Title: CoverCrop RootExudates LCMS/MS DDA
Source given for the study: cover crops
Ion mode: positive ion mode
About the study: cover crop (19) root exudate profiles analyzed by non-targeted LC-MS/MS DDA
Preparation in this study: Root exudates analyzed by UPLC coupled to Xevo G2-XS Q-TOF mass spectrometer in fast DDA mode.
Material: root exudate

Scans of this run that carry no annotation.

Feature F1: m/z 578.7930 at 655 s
strong (>30%): 111.047 301.081 302.186 321.149 404.309 406.927 421.807 470.186 492.131 497.141 518.247 533.239
medium (5-30%): 207.137 210.188 227.115 251.164 261.874 361.178 377.134 409.156 411.146 411.227 432.241 432.999 476.247 484.753 491.274 574.799

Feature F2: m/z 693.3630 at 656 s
strong (>30%): 184.074 475.113 525.709 593.851 630.231 671.071
medium (5-30%): 125.035 158.021 215.087 306.225 384.822 415.283 580.734 607.005 675.987

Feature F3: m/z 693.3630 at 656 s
strong (>30%): 184.085 228.154 295.133 369.253 390.026 438.176 455.110 477.318 486.032 541.110 588.315 589.395 617.201 627.367
medium (5-30%): 387.179 564.340 612.920

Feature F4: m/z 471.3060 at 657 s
strong (>30%): 69.065 80.949 93.066 179.138 210.086 248.976 285.125 289.140 334.842 338.934 345.237 391.153 408.171 415.083 428.337 431.271

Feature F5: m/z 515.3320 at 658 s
strong (>30%): 90.977 206.121 213.104 221.151 236.164 272.163 288.980 310.139 324.745 334.166 346.185 350.677 430.208 469.079 475.323 497.249 501.008 501.032

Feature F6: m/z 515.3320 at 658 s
strong (>30%): 265.145 362.080 382.811 417.222 515.331
medium (5-30%): 171.984 220.941 259.075 266.189 303.100 347.095 373.211 383.286 393.134 394.127 399.226 416.216 474.328 475.292 497.295 505.540

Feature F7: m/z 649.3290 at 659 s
strong (>30%): 520.049 649.337
medium (5-30%): 189.048 305.250 345.229 371.167 377.073 438.115 478.695 501.497 519.044 520.207 557.356 593.021 602.484 637.948

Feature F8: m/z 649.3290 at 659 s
strong (>30%): 253.083 390.718 483.685
medium (5-30%): 83.082 171.151 194.099 196.108 198.093 253.155 289.168 301.064 362.791 484.317 536.946 550.950 564.132 567.094 581.289 605.033

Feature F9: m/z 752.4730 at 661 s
strong (>30%): 99.082 379.294 420.739 685.379 711.347 713.390 736.393
medium (5-30%): 292.112 511.228 545.774 584.001 588.161 675.186 703.844 709.935 710.393

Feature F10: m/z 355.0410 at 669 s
strong (>30%): 267.000
medium (5-30%): 73.045 73.050 136.128 151.081 250.963 250.975 254.864 267.997 268.009 268.018 285.015 296.203 304.909 314.179
weak (<5%): 95.090 113.024 144.964 158.981 164.877 194.072 204.998 226.871 257.125 269.217 299.163 314.262 320.234

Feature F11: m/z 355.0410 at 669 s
strong (>30%): 267.001
medium (5-30%): 73.045 109.105 121.103 139.047 164.872 210.133 254.866 268.006 309.213
weak (<5%): 91.055 124.117 152.084 159.115 166.097 185.016 198.130 211.907 217.013 227.099 237.112 250.977 255.863 267.273 267.994 268.978 295.911 318.282

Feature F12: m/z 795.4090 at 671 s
strong (>30%): 256.981 278.966 293.220 316.222 423.896 446.985 480.715 501.047 524.610 576.291 584.326 621.115 633.234 633.657 669.040 674.375 710.976 714.949 718.988 719.842

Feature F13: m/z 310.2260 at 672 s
strong (>30%): 270.280
medium (5-30%): 170.002 195.104
weak (<5%): 88.077 95.088 108.080 111.083 128.146 137.053 194.196 210.123 212.117 224.203 225.105 227.150 240.187 253.072 253.181 266.075 269.264 310.226

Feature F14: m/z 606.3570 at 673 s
strong (>30%): 279.076 334.274 478.368 522.249 606.365
medium (5-30%): 112.113 220.138 234.912 261.113 287.268 327.160 372.168 389.095 404.200 422.448 436.243 438.682 468.767 502.243 533.269 578.003

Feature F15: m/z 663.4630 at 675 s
strong (>30%): 663.461
medium (5-30%): 349.253 385.183 480.984 495.287 583.786
weak (<5%): 85.065 339.120 355.271 481.269 580.162 597.246 605.359 615.342 653.423

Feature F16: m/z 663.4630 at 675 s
strong (>30%): 663.469
medium (5-30%): 170.088 235.092 265.141 297.022 302.087 330.335 359.109 363.120 385.796 401.160 437.171 508.810 541.091 551.321 561.215 622.387

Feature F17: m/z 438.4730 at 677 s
strong (>30%): 89.063 107.967 117.085 133.079 180.025 181.112 203.067 256.272 258.199 260.103 263.232 277.963 287.165 287.274 291.993 299.928 307.165 340.254 353.022 357.148 393.274 396.239 397.208 397.242 397.271 398.244 399.239 421.268

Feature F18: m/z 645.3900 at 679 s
strong (>30%): 168.070 282.968 297.241 394.069 435.392 491.244 496.413 514.318 515.004 542.304 582.120 590.786 597.002 600.159 605.229 605.306 605.336 616.908 619.318 635.369 645.393

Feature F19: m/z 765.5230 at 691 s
strong (>30%): 600.385 679.131
medium (5-30%): 121.101 297.004 322.890 467.252 498.127 545.213 567.203 597.310 597.334 602.861 604.388 676.946 684.386 695.965

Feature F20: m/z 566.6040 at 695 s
strong (>30%): 80.939 86.095 226.950 292.090 301.081 307.040 331.225 333.181 334.271 342.984 441.804 443.808 469.800 520.356 526.268
medium (5-30%): 173.982 197.057 292.169 421.377 440.010 525.265 526.319

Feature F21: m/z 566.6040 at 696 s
strong (>30%): 109.097 109.105 140.068 140.898 236.107 254.247 265.189 279.230 280.122 280.843 313.270 335.214 369.273 371.193 440.266 442.784 443.805 449.378 481.270 482.295 483.381 484.834 522.291 526.263 526.294 527.371 549.407 550.351

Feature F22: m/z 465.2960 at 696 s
strong (>30%): 78.982 123.033 133.077 140.044 156.966 165.028 179.098 184.890 221.162 223.132 223.886 268.197 289.080 289.148 314.132 330.277 345.261 355.089 361.193 375.377 383.246 385.177 424.951 426.278 448.362

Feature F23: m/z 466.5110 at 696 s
strong (>30%): 160.029 188.000 239.149 261.843 289.146 348.271 353.080 364.081 379.174 385.186 385.270 427.015 427.190 427.221 427.270
medium (5-30%): 103.026 156.057 202.093 213.130 276.873 283.074 343.201 360.293 399.268 426.123

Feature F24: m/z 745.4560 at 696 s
strong (>30%): 745.453
medium (5-30%): 210.830 221.137 381.204 395.796 413.166 419.139 421.227 482.258 630.694 641.719 659.378 664.320
weak (<5%): 239.126 270.119 315.287 382.070 382.326 459.242 586.264 612.482 614.645 626.944 660.375 677.243 707.506 709.535

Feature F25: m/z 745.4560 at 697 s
strong (>30%): 745.461
medium (5-30%): 83.081 136.128 195.010 255.057 327.816 395.287 401.225 414.301 419.812 489.283 603.175 604.536 633.211 647.431 660.973 662.967 663.351 665.358 665.496 675.512 696.401
weak (<5%): 184.074 292.169 337.241 394.132 423.120 517.231

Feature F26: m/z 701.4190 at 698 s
strong (>30%): 89.064 216.969 242.094 313.148 405.181 444.840 483.111 486.383 510.129 532.964 625.198 638.968 651.430 651.660 659.400 660.268 660.959 661.420 671.938 683.469
medium (5-30%): 284.231 491.320

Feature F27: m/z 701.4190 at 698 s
strong (>30%): 101.057 131.074 133.087 177.107 178.967 277.241 277.923 284.267 286.810 359.105 374.299 403.111 422.887 441.350 454.720 609.364 614.638 615.350 662.395

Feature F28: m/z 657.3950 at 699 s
strong (>30%): 387.143 401.255 459.296 469.212 616.990
medium (5-30%): 153.125 207.107 244.958 265.159 270.212 299.216 302.036 399.823 431.264 433.247 490.248 534.950 535.812 540.825 560.517 572.370 584.879 641.425

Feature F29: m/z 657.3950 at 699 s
strong (>30%): 657.397
medium (5-30%): 162.958 175.012 177.107 300.214 435.122 458.204 475.078 481.867 503.050 520.252 565.405 595.145 610.368 617.339 618.349 621.539 625.367
weak (<5%): 222.856 342.870 436.771 459.283

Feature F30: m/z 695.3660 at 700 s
strong (>30%): 107.966 228.073 229.107 259.206 281.100 283.272 299.136 303.199 343.012 344.229 362.316 435.245 444.045 450.388 450.764 455.316 471.397 484.444 503.087 564.267 575.336 582.941 598.499 613.952 635.355 635.380 667.175

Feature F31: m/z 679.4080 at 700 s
strong (>30%): 679.404
medium (5-30%): 156.082 205.020 231.070 319.208 335.227 341.258 411.331 509.960 514.929 521.404 563.282 570.991 572.090 577.348 621.427 634.212

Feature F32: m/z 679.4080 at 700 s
strong (>30%): 216.924 259.078 287.083 293.088 353.116 369.170 369.252 396.948 409.211 484.950 505.102 512.652 547.728 553.965 587.861 619.259 621.305 650.334

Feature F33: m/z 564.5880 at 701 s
strong (>30%): 132.063 159.034 171.113 200.207 217.048 219.043 343.901 345.141 368.221 387.242 441.789 441.806 442.811 446.921 460.383 483.962 493.430 502.209 505.268 524.592

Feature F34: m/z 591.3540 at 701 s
strong (>30%): 107.975 155.140 239.169 273.146 305.216 339.138 346.989 390.108 396.955 416.938 473.326 474.972 475.328 478.392 500.240 505.150 509.802 522.252

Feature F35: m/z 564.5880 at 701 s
strong (>30%): 175.952 186.144 198.093 207.109 245.051 262.252 270.240 287.156 291.188 294.964 325.200 342.103 441.801 442.800 454.538 478.785 518.425 519.285 521.345 546.289 548.345 553.862
medium (5-30%): 168.108 257.109 369.157

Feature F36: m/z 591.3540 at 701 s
strong (>30%): 157.030 175.036 244.116 273.230 332.135 334.013 392.274 407.989 453.747

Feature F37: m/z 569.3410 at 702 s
strong (>30%): 119.082 132.107 133.083 133.091 159.138 174.101 224.862 247.096 284.269 324.208 357.199 371.198 371.224 420.674 456.910 525.322 555.349 559.678

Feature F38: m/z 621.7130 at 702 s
strong (>30%): 163.098 213.094 265.141 275.161 288.161 303.163 312.851 387.090 393.331 425.197 444.882 453.226 512.307 518.246 541.369 572.895 576.339 593.336

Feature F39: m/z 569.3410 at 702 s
strong (>30%): 89.063 107.090 174.073 177.116 211.061 233.083 236.015 249.147 257.153 266.975 272.974 283.171 300.034 306.184 316.129 324.272 348.991 357.044 370.037 371.230 395.756 396.982 425.266 484.088 529.209 551.173 559.918

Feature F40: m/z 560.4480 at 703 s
strong (>30%): 106.959 238.074 270.930 288.211 310.940 337.212 347.100 359.219 361.271 361.297 362.298 379.137 385.823 390.956 425.105 477.818 478.143 483.170 492.594 514.342 515.195 515.272 533.927 534.768

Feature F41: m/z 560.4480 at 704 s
strong (>30%): 90.975 204.775 275.033 281.107 285.108 294.205 327.119 343.151 361.274 361.287 362.297 372.939 374.038 381.197 389.202
medium (5-30%): 255.014 290.249 293.291 456.228 519.311

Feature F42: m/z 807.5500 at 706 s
strong (>30%): 807.544
medium (5-30%): 140.071 541.825 554.796 612.943 739.459 802.126
weak (<5%): 174.033 184.072 346.196 362.976 459.161 590.307 615.380 726.861 790.270

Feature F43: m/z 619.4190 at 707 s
strong (>30%): 243.130 264.934 409.252 437.413 438.975 477.407 520.322 602.187 619.424
medium (5-30%): 206.899 267.176 279.194 328.292 333.208 421.247 504.305 508.487

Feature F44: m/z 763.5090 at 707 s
strong (>30%): 376.858 397.381 477.119 575.996 650.451 672.351 747.322
medium (5-30%): 132.986 279.184 335.779 363.180 365.063 387.781 390.111 433.045 476.563 507.314 593.210 596.449 633.737 690.470

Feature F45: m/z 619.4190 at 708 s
strong (>30%): 157.104 166.039 267.067 269.220 288.913 311.161 334.157 351.230 393.238 401.229 436.091 438.214 444.911 557.406 572.306 578.211 583.332

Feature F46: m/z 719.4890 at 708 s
strong (>30%): 143.080 155.058 205.024 220.100 301.215 337.973 458.855 478.762 525.769 541.998 579.540 701.470
medium (5-30%): 550.096 674.922

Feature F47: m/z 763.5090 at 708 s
strong (>30%): 177.099 184.067 358.130 413.027 443.854 533.164 543.196 597.323 609.377 656.087 666.565 679.274 680.926 717.470

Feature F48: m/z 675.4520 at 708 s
strong (>30%): 222.055 241.095 281.157 319.223 355.281 359.096 361.937 402.009 414.074 504.972 523.473 538.372 548.355 590.089 635.147 641.440

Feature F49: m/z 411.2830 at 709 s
strong (>30%): 130.038 164.928 222.101 222.994 235.128 241.198 265.101 287.117 328.234 351.115 370.241 371.170 371.184

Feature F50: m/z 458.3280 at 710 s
strong (>30%): 138.056 159.004 203.064 260.160 287.165 288.189 291.140 294.221 339.268 343.279 353.319 379.177 417.224 417.253 418.285 418.316 424.272 441.290

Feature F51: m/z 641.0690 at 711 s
strong (>30%): 177.118 238.927 389.227 541.069 583.272 641.066
medium (5-30%): 187.081 211.247 260.946 283.276 298.294 308.831 312.298 327.221 328.788 355.124 361.187 419.279 437.768 502.908 511.034 516.322 535.148 538.080 541.349 564.032
